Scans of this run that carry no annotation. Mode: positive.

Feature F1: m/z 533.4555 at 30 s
533.4578 100
88.1128 43
232.1785 8
209.2506 8
210.8492 8
128.0132 7

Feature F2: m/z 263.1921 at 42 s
164.9304 100
263.1920 51
131.1386 41
129.1319 39
130.1420 25
127.1252 14
142.9485 14
245.1817 13
82.9457 3
80.9486 3
88.0594 3
230.1700 3
124.9377 2
244.8966 2
60.0663 1
87.0561 1
88.0532 1
144.0639 1

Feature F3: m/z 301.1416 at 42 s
164.9305 100
96.9225 99
301.1420 64
82.9456 57
186.0741 46
80.9486 22
186.9121 12
104.9928 9
261.0884 8
62.9826 5
180.9043 5
204.9232 4
131.1385 4
174.9113 3
59.0612 3
90.9775 3
254.9004 3
129.1325 2

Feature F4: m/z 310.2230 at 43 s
80.9486 100
82.9457 60
208.8729 26
270.1626 3
140.9038 3
174.1490 2
269.1807 2
310.2231 1
59.0612 1

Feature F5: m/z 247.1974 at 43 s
80.9486 100
247.1976 12
130.1416 9
126.1281 7
128.1349 7
131.1385 4
129.1315 4
206.8759 3
127.1247 2

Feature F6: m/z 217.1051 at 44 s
217.1050 100
59.0613 16
80.9486 16
90.9773 2

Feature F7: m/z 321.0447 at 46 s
321.0443 100
279.0395 9
186.0744 5
80.9486 4
82.9455 3
187.0581 2
164.9303 2
280.0435 2

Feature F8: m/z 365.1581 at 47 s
365.1574 100
80.9487 62
186.0743 30
181.0955 11
203.0081 10
82.9457 9
206.8763 8
180.9909 8
306.0443 6
297.0207 6
96.9224 5
193.0839 4
59.0614 4
164.9303 4
98.9196 4
112.8963 4
180.9049 4
291.1593 3

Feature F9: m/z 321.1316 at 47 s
321.1314 100
279.0399 9
280.0434 3
187.0583 1
186.0738 1

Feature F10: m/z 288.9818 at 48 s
147.0533 100
80.9487 18
288.9817 15
162.0767 13
148.0573 4
206.8760 3

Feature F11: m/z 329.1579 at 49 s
147.0532 100
288.9814 39
162.0767 15
329.1568 4
164.9303 2
197.1153 1
123.0421 1
181.0840 1
255.1208 1
183.0634 1

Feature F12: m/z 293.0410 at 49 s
293.0413 100
82.9457 44
80.9487 22
235.1307 9
210.8698 9
86.0972 8
235.1805 6
160.0609 5
96.9225 5
138.0916 4
164.9304 3
140.1073 3
98.9196 2
233.1257 2
59.0612 2
186.9120 2
132.0660 2
219.1751 2

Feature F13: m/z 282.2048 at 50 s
250.1782 100
282.2047 45
251.1814 8
119.0497 6
96.9226 5
135.0809 5
107.0862 5
209.0788 4
164.9304 4
102.1284 4
69.0344 3
209.1148 3
223.1054 3
151.0735 3
123.0422 3
193.0839 3
59.0612 2
89.0605 2

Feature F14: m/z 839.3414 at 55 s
453.1681 100
437.1945 51
425.1357 33
88.1128 26
438.1988 12
454.1737 9
426.1393 3
463.3645 3
234.9115 2
572.8195 2
593.9291 2
401.9701 2
425.2529 1
371.9760 1
627.5457 1
591.0398 1
410.3855 1

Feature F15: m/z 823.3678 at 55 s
437.1943 100
409.1628 18
438.1978 12
410.1663 3

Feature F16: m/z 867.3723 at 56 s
453.1681 100
437.1944 19
454.1717 12
438.1975 2

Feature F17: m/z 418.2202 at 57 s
119.0860 100
120.0893 69
121.0926 18
91.0549 3
135.0808 3
107.0862 3
136.0843 2
92.0582 2
108.0894 1
133.0653 1
69.0343 1

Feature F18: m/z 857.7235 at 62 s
318.3008 100
256.2641 28
274.2739 11
319.3039 8
88.0764 6
102.0923 3
92.0968 1
75.0656 1

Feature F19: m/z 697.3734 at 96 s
59.0613 100
697.3735 16
639.3265 2

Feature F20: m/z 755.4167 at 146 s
59.0613 100
88.1128 23
755.4194 11

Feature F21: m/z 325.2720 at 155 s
325.2719 100
149.0237 30
164.9302 3
205.0861 3
57.0708 3
137.1155 3

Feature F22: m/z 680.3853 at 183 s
635.3256 100
219.1750 65
163.1120 46
467.1384 15
579.2614 14
223.0523 13
636.3331 13
523.2039 12
590.4386 7
213.1646 7
412.3957 7
111.0869 7
405.3380 7
57.0707 6
73.0191 6
87.8758 6
164.9191 6
84.9234 5

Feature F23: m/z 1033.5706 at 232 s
643.2915 100
413.2684 71
644.3016 13
950.4305 8
180.1359 6
214.8074 5
82.0652 4

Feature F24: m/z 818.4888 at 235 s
198.1859 100
621.3139 10
92.0907 10
723.7443 3
147.1175 3
412.2054 3
250.8784 3
292.0536 2

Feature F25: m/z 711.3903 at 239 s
59.0613 100
88.1128 49
89.1161 13
90.1196 1

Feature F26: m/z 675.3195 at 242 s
675.3201 100
165.0316 13
353.1896 8
92.0844 4
323.1390 2

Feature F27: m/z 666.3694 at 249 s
621.3113 100
622.3137 22
223.0525 20
666.3734 16
509.1866 15
57.0708 9
433.1562 9
279.1143 5
147.1172 5
453.1240 5
565.2486 5
321.0284 5
83.0499 4
397.0594 3
639.7110 3
244.9964 3
179.8734 3
429.5174 3

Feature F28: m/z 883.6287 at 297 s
413.2670 100
493.3509 75
327.2524 15
414.2698 14
301.1412 13
494.3526 11
349.2361 9
127.1117 8
189.0159 4
525.6480 3
92.0842 3
109.1016 3
644.4756 2
202.1287 2
624.0882 2
91.9323 2
92.0657 2

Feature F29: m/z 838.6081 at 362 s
184.0739 100
86.0972 18
780.5540 13
125.0001 9
60.0816 3
185.0778 3
781.5538 2
471.9575 2
736.4131 2
738.1924 2
677.3115 2
174.0031 2
145.8535 1
118.1469 1
71.9387 1
314.9380 1
157.8481 1

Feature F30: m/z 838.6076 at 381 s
184.0737 100
86.0972 15
780.5515 14
125.0002 9
60.0817 3
637.6725 3
185.0769 2
630.8141 2
516.2062 2
665.5007 2
98.9854 2
59.9305 1

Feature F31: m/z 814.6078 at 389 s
184.0738 100
86.0972 19
756.5565 14
125.0004 9
757.5584 3
60.0816 3
92.0851 1
71.0738 1
104.1073 1

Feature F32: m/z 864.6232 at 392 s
184.0737 100
86.0971 17
806.5704 14
125.0001 8
807.5732 4
60.0816 3
185.0773 3

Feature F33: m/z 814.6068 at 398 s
184.0737 100
86.0972 17
756.5539 16
125.0002 8
757.5558 4
60.0817 3
185.0772 2

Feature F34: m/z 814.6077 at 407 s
184.0738 100
86.0972 16
756.5551 15
125.0003 11
757.5609 4
60.0816 3
185.0771 3

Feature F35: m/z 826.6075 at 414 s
184.0737 100
86.0972 19
125.0004 14
768.5487 13
92.0852 4
637.0889 4
60.0819 3
213.9611 3
122.9706 3
94.8717 3

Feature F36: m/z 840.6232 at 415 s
184.0738 100
86.0972 17
782.5707 15
125.0002 8
783.5743 3
60.0817 3
185.0773 2
71.0739 1
104.1076 1

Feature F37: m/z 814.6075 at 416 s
184.0738 100
756.5539 17
86.0972 16
125.0005 8
757.5553 2
60.0817 2
445.1069 1
165.1917 1
185.0775 1
315.9585 1

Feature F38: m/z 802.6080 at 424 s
184.0737 100
744.5557 12
86.0973 11
125.0002 7
413.2673 3
60.0817 2
745.5594 2
137.9291 2
746.7209 1
619.7058 1
421.7403 1
250.9476 1
185.0792 1
71.0739 1

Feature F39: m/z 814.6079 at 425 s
184.0737 100
86.0971 16
756.5559 16
125.0002 9
60.0816 4
757.5646 3
185.0767 2
104.1075 1

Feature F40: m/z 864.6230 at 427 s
184.0736 100
86.0971 17
806.5706 16
125.0001 10
807.5735 4
60.0817 3
185.0771 2
104.1076 2

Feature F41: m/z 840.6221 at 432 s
184.0737 100
86.0972 18
782.5698 14
125.0002 8
60.0816 3
783.5757 3
185.0778 2
71.0738 2
98.9849 1

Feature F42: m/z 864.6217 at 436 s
184.0737 100
806.5706 18
86.0971 17
125.0002 10
807.5739 4
60.0816 3
185.0771 2
71.0738 1
104.1075 1

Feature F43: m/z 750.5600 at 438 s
184.0737 100
86.0972 21
125.0000 11
750.5654 6
60.0816 3
88.1128 2
699.9620 1
341.4153 1
664.3636 1
181.1300 1
173.0951 1
275.9709 1

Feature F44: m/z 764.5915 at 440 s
184.0737 100
86.0972 17
185.0774 10
125.0002 9
706.5389 8
186.0782 4
60.0817 3
705.5818 2
104.1078 1
707.5432 1
87.1002 1
71.0738 1

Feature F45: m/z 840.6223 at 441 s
184.0737 100
86.0972 16
782.5701 15
125.0001 8
783.5720 3
60.0817 3
185.0773 3
104.1078 2

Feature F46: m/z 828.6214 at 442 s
184.0737 100
86.0971 25
770.5701 14
146.9819 10
125.0004 7
645.4854 5
92.0847 3
185.0770 2
769.4811 2
71.0738 2
60.0817 2
771.5718 1
777.4295 1
71.0865 1
686.2966 1
157.0271 1
280.9306 1

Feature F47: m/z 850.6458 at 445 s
184.0738 100
86.0971 17
792.5916 13
125.0001 11
60.0816 4
185.0778 2
793.5972 2
104.1077 2
71.0740 2
391.9801 1
269.7640 1

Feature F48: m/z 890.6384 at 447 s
184.0738 100
86.0972 18
832.5874 17
125.0002 10
833.5900 5
185.0767 3

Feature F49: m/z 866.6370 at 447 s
184.0738 100
86.0972 17
808.5859 11
125.0003 8
185.0770 7
809.5900 4
807.5726 3
60.0817 3
104.1076 2

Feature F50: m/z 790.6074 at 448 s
184.0738 100
86.0972 16
732.5553 16
125.0002 8
60.0817 3
733.5522 3
185.0776 2
104.1076 1

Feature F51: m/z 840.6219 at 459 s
184.0737 100
86.0971 15
782.5699 14
125.0001 9
783.5755 3
60.0816 3
185.0776 2
104.1076 1
71.0737 1

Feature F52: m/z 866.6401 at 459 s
184.0738 100
86.0972 18
808.5862 16
125.0000 9
809.5865 5
60.0816 4
185.0773 1
102.1285 1
104.1073 1

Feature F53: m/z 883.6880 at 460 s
184.0738 100
86.0972 17
782.5718 16
125.0003 9
783.5725 4
185.0765 1
71.0739 1
677.6469 1
243.8780 1
508.8395 1
779.2693 1

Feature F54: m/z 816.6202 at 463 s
184.0737 100
86.0971 16
758.5707 13
125.0003 7
759.5761 3
60.0816 3
185.0776 2

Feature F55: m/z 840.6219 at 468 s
184.0737 100
86.0972 17
782.5715 16
125.0002 9
783.5748 3
60.0816 3
185.0772 1
104.1076 1

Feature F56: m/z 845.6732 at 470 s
184.0737 100
86.0971 16
758.5701 15
125.0000 11
60.0817 3
759.5753 3
185.0771 3

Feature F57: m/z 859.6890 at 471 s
184.0737 100
86.0971 17
758.5676 12
125.0002 8
60.0817 1
185.0763 1
759.5748 1
104.1073 1

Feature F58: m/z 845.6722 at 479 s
184.0738 100
86.0971 17
758.5707 14
125.0003 9
185.0772 5
60.0817 4
759.5714 3
71.0739 1
104.1079 1

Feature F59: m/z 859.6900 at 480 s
184.0737 100
86.0971 17
758.5696 15
125.0003 10
759.5764 4
185.0769 2
60.0817 2
71.0736 1
92.0847 1

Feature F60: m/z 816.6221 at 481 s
184.0737 100
86.0972 17
758.5704 14
125.0002 9
60.0817 3
759.5752 3
185.0772 2
104.1076 1
71.0738 1

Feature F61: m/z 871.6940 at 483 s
184.0737 100
86.0971 17
784.5841 15
125.0002 8
785.5837 4
185.0766 3
71.0737 1

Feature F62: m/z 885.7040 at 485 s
184.0738 100
86.0972 17
784.5842 15
125.0004 8
785.5843 4
185.0759 1

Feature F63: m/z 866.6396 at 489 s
184.0738 100
86.0971 18
808.5862 14
125.0003 9
809.5887 5
60.0816 2
185.0771 1

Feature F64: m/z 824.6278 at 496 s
184.0738 100
86.0972 20
766.5739 16
125.0001 10
767.5785 4
60.0817 4
185.0774 3
59.0612 1
71.0738 1
625.5165 1
104.1078 1

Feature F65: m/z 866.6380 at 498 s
184.0737 100
86.0972 17
808.5862 14
125.0002 9
809.5893 5
60.0817 3
185.0772 2
104.1076 1

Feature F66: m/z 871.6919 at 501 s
184.0738 100
86.0972 17
784.5852 16
125.0000 9
785.5878 4
185.0769 3
92.0840 1

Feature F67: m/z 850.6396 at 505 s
184.0737 100
86.0972 20
792.5933 16
125.0001 10
60.0817 3
88.1129 3
102.1286 3
793.5929 2
185.0775 2

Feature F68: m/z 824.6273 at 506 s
184.0737 100
86.0971 19
766.5750 14
125.0002 9
185.0774 4
767.5759 4
60.0817 3
71.0736 1

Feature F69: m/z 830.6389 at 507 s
184.0737 100
86.0971 17
772.5847 12
125.0003 9
773.5860 2
60.0819 1
493.3294 1
280.7928 1
88.1127 1
99.1380 1
496.1252 1
137.0997 1
123.9824 1

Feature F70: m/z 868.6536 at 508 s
184.0737 100
86.0972 18
810.6013 15
125.0002 9
811.6039 4
185.0773 2
104.1076 1

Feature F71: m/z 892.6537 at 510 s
184.0735 100
834.5920 19
86.0975 15
125.0001 10
530.3220 3
695.9095 3
440.2878 3
135.9184 3
297.9428 3
186.0050 3
293.8465 3
144.9747 2
200.0771 2
70.0496 2

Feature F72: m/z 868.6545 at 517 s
184.0738 100
86.0972 15
810.6049 13
125.0003 9
811.6006 2
669.7999 2
185.0771 2
790.7219 1
120.8838 1
75.9146 1

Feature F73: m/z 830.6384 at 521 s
184.0738 100
86.0971 16
772.5852 12
125.0004 9
60.0816 4
773.5892 4
185.0770 4
186.0784 1
104.1076 1
92.0902 1

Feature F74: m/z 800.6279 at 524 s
184.0737 100
742.5759 14
86.0971 14
125.0001 9
60.0817 3
743.5777 3
185.0773 3
104.1076 1
71.0738 1

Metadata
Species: Homo sapiens
Preparation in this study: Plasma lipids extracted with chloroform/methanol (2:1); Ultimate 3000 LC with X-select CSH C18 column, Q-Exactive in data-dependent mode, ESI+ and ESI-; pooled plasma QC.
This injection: material: plasma; extract: chloroform/methanol (2:1); method: positive mode (ESI+)
Data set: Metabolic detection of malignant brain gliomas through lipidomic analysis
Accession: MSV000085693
